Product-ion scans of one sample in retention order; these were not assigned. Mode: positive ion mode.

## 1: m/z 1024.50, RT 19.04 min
938.1392	417
1000.7070	553
1002.4860	615
1002.5733	554
1003.5707	431
1005.4096	742
1006.0946	431
1007.6029	651
1009.5047	403
1009.5945	623
1010.5441	747
1010.6542	684
1011.5264	682
1012.0979	433
1012.5742	561
1014.0766	433
1014.5721	720
1014.7003	528
1015.6226	557
1016.5101	495
1017.7216	619
1020.6254	999
1021.4114	497

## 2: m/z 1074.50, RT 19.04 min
562.3243	379
609.2811	246
944.2194	264
1033.9818	257
1050.8663	322
1051.5928	432
1052.6328	646
1054.5903	685
1055.5731	343
1056.7894	257
1057.1946	343
1057.5657	257
1058.6008	431
1058.6954	258
1060.6130	473
1060.7465	260
1060.9448	344
1061.3381	518
1061.5676	258
1062.6740	540
1063.6283	260
1064.6278	455
1064.7466	301
1066.7382	560
1068.6948	326
1069.4867	259
1070.5927	389
1070.7222	282
1071.5245	999
1071.6488	348
1072.5316	697
1072.6832	261

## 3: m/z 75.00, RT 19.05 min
51.0208	25
52.0221	32
53.0008	80
53.0383	11
58.0288	19
58.0655	15
59.0486	999
60.0484	46
60.0815	27
61.0310	76
65.0371	15
68.0494	10
69.0420	174
70.0635	18
72.0788	24
73.0564	32

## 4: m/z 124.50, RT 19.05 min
55.0547	66
58.0638	784
59.0480	483
59.0722	248
60.0436	70
61.0292	60
65.0381	282
67.0512	72
69.0683	47
70.0635	95
71.0525	69
72.0785	253
73.0640	248
77.0371	158
79.0521	86
80.0468	79
89.0609	49
91.0519	197
92.0433	54
93.0600	70
95.0655	70
96.0782	78
97.0634	47
106.0644	58
107.0666	108
108.0792	155
109.0103	59
114.0908	156
118.0587	67
118.0854	999
119.0890	146
120.0808	102
121.0294	173
121.0665	67
121.0933	53
122.0942	192

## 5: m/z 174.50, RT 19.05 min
55.0553	75
57.0708	68
59.0484	67
91.0530	67
93.0686	106
95.0838	78
102.0934	101
105.0718	97
107.0498	108
107.0837	80
110.0840	73
115.0547	64
121.0991	82
133.0654	121
133.1022	80
135.0452	197
135.1081	157
137.0983	64
142.0662	77
149.0235	466
150.0257	119
151.1063	98
153.0610	67
157.0976	75
158.0967	99
158.1545	999
159.0740	90
159.1582	120
161.1020	92
162.1146	242
163.0406	192
165.0668	64
167.1066	87
170.1040	81
171.1095	114
171.1519	69

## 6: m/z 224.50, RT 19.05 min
55.0542	100
57.0705	157
69.0690	104
77.0401	199
79.0534	103
81.0698	121
91.0528	102
93.0706	237
119.0856	135
121.0284	149
129.0703	210
133.1015	179
140.9990	175
143.0828	172
145.1022	229
147.1178	116
149.0235	897
159.0693	350
161.0951	132
165.0575	156
173.0861	155
177.0520	138
177.1282	204
179.1070	135
181.1233	120
201.1048	115
203.1441	103
205.1596	999
207.1633	187
213.1129	105
215.1715	118
217.1068	179
219.0585	102
219.1762	299
220.1831	402
222.1156	138

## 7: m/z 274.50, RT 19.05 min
57.0707	34
67.0552	24
71.0860	21
81.0692	32
95.0838	27
101.0586	23
112.8958	20
119.0851	20
121.0288	30
121.0984	23
129.0540	60
133.0984	22
135.0794	22
147.1163	47
149.0227	999
150.0260	129
151.1112	26
161.0943	21
163.1129	23
165.1271	33
185.1170	58
187.1403	22
201.0475	32
202.0471	24
205.0844	65
205.1577	22
249.1860	36
255.1784	20
256.2966	93
257.3000	34
259.1882	43
261.2198	25
265.1799	24
267.1947	139
270.2867	49
270.3157	24

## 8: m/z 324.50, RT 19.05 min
58.0634	171
91.0525	562
95.0845	108
112.8933	172
113.0579	81
121.1013	86
145.1017	77
147.0787	351
147.1136	108
163.0733	183
209.1171	87
212.2369	116
219.1366	89
240.2661	999
241.2710	173
261.2212	77
263.2023	82
279.2279	546
280.2318	123
295.2293	84
297.1574	77
297.2422	235
301.1398	88
303.2333	97
304.2993	526
305.2516	178
305.3047	152
307.2376	186
311.2175	84
313.2356	313
315.2220	84
317.1123	159
317.2097	127
319.2179	557
320.2211	94
321.2441	79

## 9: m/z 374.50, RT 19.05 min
119.0817	186
129.0549	210
133.0956	219
149.0210	877
161.1323	193
163.0735	746
193.0986	179
199.0720	373
227.2063	232
257.0685	287
279.2298	267
299.1574	497
305.2445	332
317.2503	308
329.2462	284
335.2816	312
341.2704	170
343.1528	195
345.2372	176
347.2561	276
348.2676	172
350.2693	171
351.1891	251
353.2737	183
355.0776	195
355.2810	999
356.2826	327
358.2464	237
359.2533	227
363.2488	186
365.1397	299
365.2656	555
367.2274	278
369.2344	322
370.3145	220
371.2324	269

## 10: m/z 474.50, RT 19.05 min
227.2003	560
279.2301	324
341.0202	434
341.3036	455
381.2862	303
399.3092	320
401.3123	503
411.3242	301
415.3201	309
417.3066	537
419.3213	361
427.3207	306
429.0908	404
429.3318	399
431.3484	278
433.3390	293
435.3071	353
437.3273	319
443.3143	383
445.1236	485
445.3365	505
447.3456	658
452.3221	431
455.3307	290
457.2904	468
459.3164	994
460.3110	371
461.3252	573
462.3293	258
463.3417	999
464.3464	437
465.2455	558
465.3485	581
467.2740	305
471.2933	638

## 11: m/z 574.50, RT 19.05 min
341.3017	183
464.2849	115
503.2489	211
517.3834	280
519.3745	146
531.3736	85
533.3861	111
535.3882	140
550.6276	95
551.3303	91
551.3914	82
552.4167	134
553.3348	89
553.3954	198
554.3428	82
555.3422	215
556.3394	85
556.4212	85
557.3699	137
558.3690	87
559.3943	118
561.3082	364
562.3247	999
563.3234	535
564.3304	235
565.3378	333
566.3410	119
567.3476	108
568.3387	88
569.3154	315
569.4109	111
570.3187	146
570.4401	83
571.3246	459
572.3277	180

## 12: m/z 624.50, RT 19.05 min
184.0704	193
221.0824	212
281.0487	148
341.3010	590
342.3090	179
355.0666	648
356.0696	167
401.3425	157
419.3465	161
583.3186	301
584.3326	157
587.4233	157
601.3629	349
602.3808	179
603.3830	406
604.3817	223
605.3566	340
606.3502	150
607.3626	287
609.3849	250
610.1788	999
610.3905	264
611.1793	783
611.3043	189
611.3724	266
612.1799	637
613.1755	208
613.3608	208
614.1759	229
615.3969	353
616.1754	556
617.1853	249
617.3716	185
619.3803	746
620.3937	273
621.3906	388

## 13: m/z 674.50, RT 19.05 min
165.0923	592
184.0739	358
355.0727	158
425.3440	164
429.0922	199
443.3536	597
444.3516	223
461.3629	999
462.3655	344
483.3489	145
616.1796	168
617.1890	228
651.2986	183
651.4214	153
652.4257	161
653.3959	284
654.4177	985
655.3245	288
655.4235	315
656.4299	142
657.2456	130
657.3527	254
657.5130	123
658.3929	196
659.3931	358
660.4018	127
661.3952	352
662.3909	150
663.4156	277
664.4481	440
665.3999	220
665.4705	197
667.5264	144
669.4788	128
670.4138	158
672.4486	129

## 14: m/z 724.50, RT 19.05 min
184.0710	999
227.1986	157
685.3475	157
693.4265	179
701.3875	196
701.5500	265
702.4025	185
702.4888	175
703.5686	318
704.3931	180
704.4847	117
704.5786	191
705.4661	122
705.5955	138
706.4947	181
707.5076	133
708.4684	128
709.3940	117
709.4913	203
711.3595	122
712.2399	160
713.3107	139
713.3660	117
713.4725	198
714.2942	165
714.4032	134
715.3937	112
716.5021	128
717.3918	139
717.4971	112
717.5451	220
718.5858	182
720.3994	112
721.2533	149
721.4287	139
722.4236	161

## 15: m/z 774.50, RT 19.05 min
184.0716	999
227.2019	73
616.1768	74
739.4117	84
752.3708	101
752.4641	78
753.4963	82
754.4937	95
756.5618	501
757.5531	130
758.2227	256
758.4323	82
758.5599	178
759.2255	144
759.3595	75
759.4409	85
760.2733	82
761.5840	72
762.5618	82
763.4466	120
766.4498	103
767.2956	86
767.4510	234
768.4603	186
768.6887	99
769.5237	114
770.4702	103
771.4733	96
772.4976	100
772.5864	69

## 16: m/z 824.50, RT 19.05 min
184.0704	403
546.3430	63
551.4899	53
761.4523	72
762.4603	60
763.4343	79
786.4657	65
801.4655	53
802.5965	97
803.3975	66
804.5376	245
804.8361	61
805.4485	77
805.5566	118
806.5610	999
807.4685	85
807.5576	426
808.5694	239
809.5657	103
810.4026	51
810.5609	51
811.4798	113
812.4978	77
813.4431	69
813.5295	85
816.5845	62
817.3662	70
818.5101	119
819.5796	95
820.5183	620
821.5089	201
821.5551	73
822.5336	145

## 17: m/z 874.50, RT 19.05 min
546.3465	573
562.3234	706
570.5267	585
655.4247	471
660.4090	472
778.3430	570
850.5740	657
851.4167	631
851.5980	477
853.5212	959
854.5742	752
855.4893	871
856.5342	930
857.0301	658
857.5646	781
858.2559	543
858.5931	662
859.5371	843
860.5249	599
860.5934	512
861.4304	604
861.5180	782
862.5513	875
863.5089	780
863.6073	514
864.4495	514
864.5005	697
868.5361	728
869.4962	999
869.5511	486
870.5632	786
871.8322	758
872.5488	543

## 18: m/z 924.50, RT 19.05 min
475.2584	350
503.2659	432
546.3500	549
547.3570	568
562.3268	999
563.3406	421
605.5458	356
627.5438	485
651.2134	701
676.3954	759
808.2968	485
826.2656	418
828.1922	555
830.2621	370
884.2185	361
891.3262	767
900.4843	386
902.5323	483
903.4040	973
904.4478	365
905.5281	606
906.2675	679
906.5738	484
907.2531	680
907.5422	438
908.6541	801
909.5619	585
910.5793	881
911.5338	464
912.4822	388
913.5385	514
916.5712	389
917.6019	438
921.5110	780
922.5583	931

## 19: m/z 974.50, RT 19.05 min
507.1925	445
517.2411	449
524.3637	353
546.3448	519
547.3419	413
562.3251	999
563.3489	499
573.3312	422
898.2090	723
945.0239	877
951.5563	609
953.4692	615
957.4431	513
957.6133	648
958.1087	650
960.5575	816
960.6277	516
962.1594	613
962.5560	377
963.5515	818
964.5933	619
964.6965	412
965.6467	682
966.4871	819
967.6589	615
968.2697	546
969.3994	517
970.5693	684
971.5737	516
971.6827	479

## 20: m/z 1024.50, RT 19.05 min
546.3524	918
562.3318	999
616.1738	300
1001.5624	707
1002.3441	528
1003.3855	355
1003.4567	352
1005.5274	529
1006.6408	445
1007.4815	534
1007.5755	559
1007.9586	588
1008.5467	858
1008.9677	353
1009.5933	623
1010.8735	412
1011.6833	446
1012.6538	531
1013.5967	472
1014.6000	505
1014.6862	354
1017.6272	804
1018.4954	591
1018.5360	592
1020.3802	414
1020.5596	414
1021.6888	538
1022.6535	861

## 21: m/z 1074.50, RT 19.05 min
546.3597	307
562.3224	699
998.5963	198
1039.5787	236
1046.2875	203
1050.5754	899
1051.4740	203
1051.5629	255
1051.6443	357
1052.5171	221
1052.6191	203
1053.2211	392
1053.6310	715
1054.6193	392
1054.7140	237
1055.2737	237
1055.5846	239
1055.8655	204
1056.3619	204
1057.1462	238
1057.2748	340
1058.5990	340
1059.6088	238
1061.9657	306
1062.6437	272
1063.4718	411
1064.5281	206
1066.6423	342
1067.5719	341
1068.6307	360
1070.3931	205
1071.3348	239
1071.5115	979
1072.5012	999

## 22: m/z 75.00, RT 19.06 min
51.0213	43
53.0009	146
53.0396	44
55.0568	22
56.0464	46
58.0277	16
59.0475	999
60.0496	132
60.0807	43
61.0277	176
65.0390	12
69.0436	267
70.0638	63
72.0781	51

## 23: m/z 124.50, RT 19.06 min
53.0397	72
55.0553	70
58.0655	999
59.0493	499
59.0727	377
60.0518	70
61.0280	106
62.9283	56
65.0393	284
67.0534	74
69.0685	61
70.0654	97
72.0801	158
73.0649	288
77.0389	148
79.0551	95
80.0496	85
84.0812	53
88.0798	54
89.0603	62
91.0542	200
92.0566	55
93.0331	63
93.0632	95
100.0778	70
106.0642	59
107.0860	81
108.0804	193
109.0127	103
114.0915	100
117.0549	58
118.0863	926
119.0902	77
120.0822	73
121.0267	104
122.0970	132

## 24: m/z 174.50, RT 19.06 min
55.0556	86
57.0696	85
73.0654	92
77.0386	104
79.0550	67
81.0705	63
89.0595	84
91.0547	77
102.0913	143
105.0707	154
107.0502	94
107.0819	103
112.8963	68
117.0582	73
121.1012	71
124.0716	71
133.0667	65
133.0993	68
135.0429	225
135.1043	156
144.0784	83
149.0235	433
152.0641	70
152.1438	155
156.0427	70
157.0850	134
158.0982	72
158.1538	999
159.0663	73
159.1565	129
160.0822	68
162.1101	181
163.1210	113
169.0884	108
170.0952	126
172.1018	158

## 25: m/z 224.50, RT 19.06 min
55.0543	231
57.0704	158
69.0696	212
73.0648	267
77.0384	302
79.0542	166
91.0538	306
93.0712	212
95.0865	156
105.0705	150
111.1164	205
117.0731	140
119.0866	134
121.1027	150
129.0699	185
133.0982	216
135.0823	162
145.1006	262
149.0227	851
155.0755	199
157.0990	136
159.0626	270
165.0578	197
173.0824	134
175.1087	135
175.1463	153
177.1272	199
192.1416	136
195.0946	147
205.1589	999
206.1649	157
207.1636	132
209.1633	137
217.1053	330
219.1776	262
220.1817	363

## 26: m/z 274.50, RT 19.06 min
57.0694	41
81.0672	20
95.0838	35
109.0997	19
119.0835	31
121.0263	43
123.1169	22
129.0531	64
133.0950	22
135.1148	26
147.1170	35
149.0217	999
150.0249	166
151.1099	20
159.1169	22
161.0979	20
165.1253	26
185.1155	46
201.0444	37
203.1194	26
205.0860	74
223.1763	24
225.1294	20
243.2124	21
249.1832	49
251.1939	21
255.1699	21
256.2961	116
257.2995	22
259.1977	39
261.2191	28
266.1553	27
267.1920	165
268.1952	21
270.2797	31
270.3138	36

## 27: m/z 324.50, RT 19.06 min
58.0657	208
91.0541	644
95.0843	115
112.8956	177
113.0600	165
114.8926	127
119.0848	140
131.0812	106
145.1027	104
147.0788	410
163.0737	178
165.1285	119
197.9273	134
212.2417	163
240.2690	999
241.2733	278
279.2306	666
280.2313	205
289.2171	110
295.2286	101
296.2428	145
297.2384	301
301.1411	109
301.2098	106
304.3011	587
305.1699	100
305.2526	114
307.2595	118
309.2242	137
313.2363	407
314.3421	119
317.1113	127
319.2227	642
320.2290	166
321.1348	139
321.2427	177

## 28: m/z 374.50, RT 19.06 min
95.0842	224
105.0347	219
119.0830	218
123.1174	217
129.0551	243
135.1172	292
147.0761	227
149.0233	999
161.1324	247
163.0755	974
199.0723	225
221.1531	343
249.1843	261
259.1852	207
277.2175	349
299.1611	340
305.2456	508
313.2530	215
317.2516	313
323.2570	213
329.2489	381
331.2629	221
333.2382	222
335.2634	334
337.2605	271
347.2603	353
353.2627	248
355.0726	242
355.2849	947
356.2887	359
359.2652	225
363.2436	219
365.2711	285
367.2337	246
369.2471	383
371.1053	208

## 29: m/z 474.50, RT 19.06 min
227.2020	326
279.2326	191
341.0172	319
341.3053	419
381.2724	196
383.2940	290
397.3062	296
401.3013	366
411.3257	211
417.2976	444
419.3159	366
427.3152	215
429.0908	213
429.3383	262
431.3357	208
435.3188	189
437.3200	317
443.3065	242
445.1214	317
445.3293	536
447.3426	406
451.3359	305
452.3253	258
453.3258	218
457.2733	440
459.3086	694
460.3090	194
461.3222	454
463.3426	658
464.3345	313
465.3400	999
466.3434	366
467.3318	263
471.2879	218
472.3317	191

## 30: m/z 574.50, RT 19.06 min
341.3017	165
464.2908	52
499.3785	67
503.2538	195
504.2565	67
505.2584	69
516.3773	53
517.3861	98
533.3752	55
535.3936	70
550.3915	87
550.6248	60
551.3798	103
552.4033	53
553.3381	101
553.3860	60
554.3526	94
555.3447	129
556.3617	98
557.3618	109
557.4436	51
560.3116	83
560.4136	58
561.3078	206
562.3245	999
563.3293	499
564.3269	213
565.3391	267
566.3499	77
567.3597	97
568.3788	73
569.3189	195
569.4286	91
570.3249	82
571.3298	346
572.3326	145

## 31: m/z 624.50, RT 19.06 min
184.0735	181
221.0837	154
281.0490	173
341.3018	344
342.3041	116
355.0689	619
356.0722	189
357.0720	121
417.3363	140
419.3550	118
583.3174	205
601.3616	180
603.3998	212
604.4105	142
605.3368	243
605.4318	130
607.3617	252
608.3787	193
609.3832	368
610.1815	999
611.1875	530
612.1801	423
612.3215	114
613.1816	179
613.3545	125
614.1867	131
614.3710	125
615.4384	137
616.1760	470
617.1783	236
617.3878	278
618.3911	135
619.3798	345
620.4148	240
621.3838	210
622.3481	144

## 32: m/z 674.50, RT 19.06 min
165.0910	748
184.0737	338
341.0150	114
425.3404	221
429.0874	237
443.3533	636
444.3515	331
461.3581	942
462.3689	278
483.3406	167
600.4831	122
616.1797	178
637.4395	125
651.3410	134
652.4070	112
653.4219	217
654.1418	143
654.4270	999
655.3212	286
655.4280	386
656.3862	150
657.3849	158
659.3857	407
660.3868	135
661.4164	226
662.4450	132
663.4257	332
664.4407	511
665.4277	374
666.4811	124
667.3950	129
670.4684	181
671.2733	114
671.4807	133
672.1565	109
674.4981	145

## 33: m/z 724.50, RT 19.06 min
184.0720	999
227.1990	289
467.3658	195
701.5609	335
702.4938	563
703.4176	210
703.5731	678
704.4811	155
705.5509	371
706.4081	167
706.4941	144
707.3681	180
707.5573	186
708.4396	144
708.5054	216
709.4268	277
710.3930	175
710.6022	126
712.2977	162
713.3376	338
713.5145	138
714.3033	144
716.3632	133
717.3799	132
717.5592	133
718.5679	199
720.3651	139
721.4175	128
722.4298	225

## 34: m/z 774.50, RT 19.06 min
184.0738	999
185.0749	88
562.3283	83
575.4841	84
752.2835	93
752.5284	169
753.4393	169
755.4316	72
755.5239	72
756.5518	513
757.3846	86
757.5695	272
758.2096	231
758.5724	260
759.2188	204
759.5599	141
760.2299	201
760.5884	80
761.4351	93
764.4470	94
765.5165	110
766.3275	83
767.4727	291
767.5916	73
768.4971	212
770.5032	146
771.5880	105

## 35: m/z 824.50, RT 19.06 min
184.0710	239
562.3233	71
584.5147	58
761.4536	80
785.4505	67
802.4500	66
802.5692	70
804.5569	170
805.5490	128
806.5640	999
807.4491	55
807.5626	482
808.4667	83
808.5746	332
809.3724	61
809.5599	80
810.4146	52
810.5074	76
811.4773	175
812.4728	78
812.5408	73
813.3247	52
813.4938	64
814.5292	83
815.4874	76
816.3906	52
817.3738	102
817.4750	93
817.6033	50
819.4804	105
820.5188	510
821.5214	273
822.5134	197

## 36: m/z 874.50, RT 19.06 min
546.3458	576
547.3510	318
562.3247	537
575.5367	277
600.4854	381
603.5365	443
604.5341	445
606.4800	350
616.4403	385
627.5164	340
678.3914	368
850.5748	582
851.4425	451
851.6186	999
853.5639	583
854.3013	450
854.4717	283
854.5377	265
855.4850	302
855.5571	604
856.5057	397
856.5800	455
857.4990	603
857.5486	493
859.5209	452
862.5524	532
863.5789	665
864.4276	400
866.5461	416
868.5002	342
869.4153	305
869.5665	476
870.4901	495
870.5350	287
871.4972	400

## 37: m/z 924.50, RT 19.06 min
546.3419	840
562.3279	999
688.4195	365
692.3821	366
732.3589	335
736.3483	378
750.3273	619
810.3262	357
850.2798	541
866.2577	455
874.5906	366
887.5475	461
900.9007	418
901.5319	558
903.4959	421
904.2779	352
905.4903	398
907.2615	422
907.4542	771
908.2772	376
908.6460	353
908.9127	420
909.2736	494
909.5060	819
909.5593	469
910.5552	492
911.5383	353
913.2991	374
914.5514	470
915.6564	375
917.5521	496
919.5306	517
920.5723	544
921.0145	376
922.0167	661
922.5800	519

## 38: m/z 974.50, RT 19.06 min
112.8919	189
546.3510	558
562.3232	999
563.3276	564
674.4224	187
696.3643	320
752.3359	241
846.2490	416
932.1557	186
952.6365	441
953.5389	341
954.1553	445
954.4933	238
954.5414	600
954.5920	408
956.6464	306
957.0612	222
957.1493	206
958.6960	340
960.5022	443
961.5433	360
962.5633	516
963.4374	273
963.5663	189
964.5991	361
965.5468	239
966.1307	239
966.4693	207
968.4421	274
969.4345	344
969.5411	462
972.9813	343

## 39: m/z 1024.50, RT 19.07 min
112.8964	129
475.1509	173
546.3656	265
562.3286	999
563.3205	242
564.3193	304
960.1746	140
976.1223	142
1000.6459	143
1001.5315	191
1003.0204	190
1003.6232	166
1004.3680	309
1004.6255	309
1005.0656	216
1005.4911	453
1006.6309	179
1007.5656	335
1008.4563	143
1008.6097	180
1011.5786	132
1012.5278	144
1013.4674	191
1013.5630	157
1014.3302	145
1014.5438	156
1014.6412	239
1015.0539	205
1015.1492	253
1015.5711	132
1016.6606	383
1018.9827	215
1019.5179	192
1019.6225	168
1021.5460	264
1022.9351	144

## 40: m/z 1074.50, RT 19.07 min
546.3513	321
562.3289	999
563.3199	346
564.3458	263
573.3638	308
1050.5563	582
1050.6189	333
1051.6571	442
1052.5917	889
1052.6741	553
1054.2876	332
1054.4243	332
1054.6544	332
1055.5455	837
1055.6650	583
1056.7806	332
1058.0923	277
1058.6528	499
1060.7997	277
1061.2275	389
1063.1238	278
1063.6902	389
1064.5931	278
1064.6992	445
1065.6013	445
1066.5801	445
1067.5171	337
1068.5488	308
1069.2844	279
1069.5219	364
1070.3488	641
1071.4929	673
1072.5490	817
1074.5045	447

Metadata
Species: Homo sapiens
Instrument: TripleTOF 5600+
Clinical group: NASH with hepatocellular carcinoma
Method: SWATH positive mode
Material: serum
Data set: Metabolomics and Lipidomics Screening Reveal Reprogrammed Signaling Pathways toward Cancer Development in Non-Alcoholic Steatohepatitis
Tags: NASH, HCC, Cancer, Metabolomics
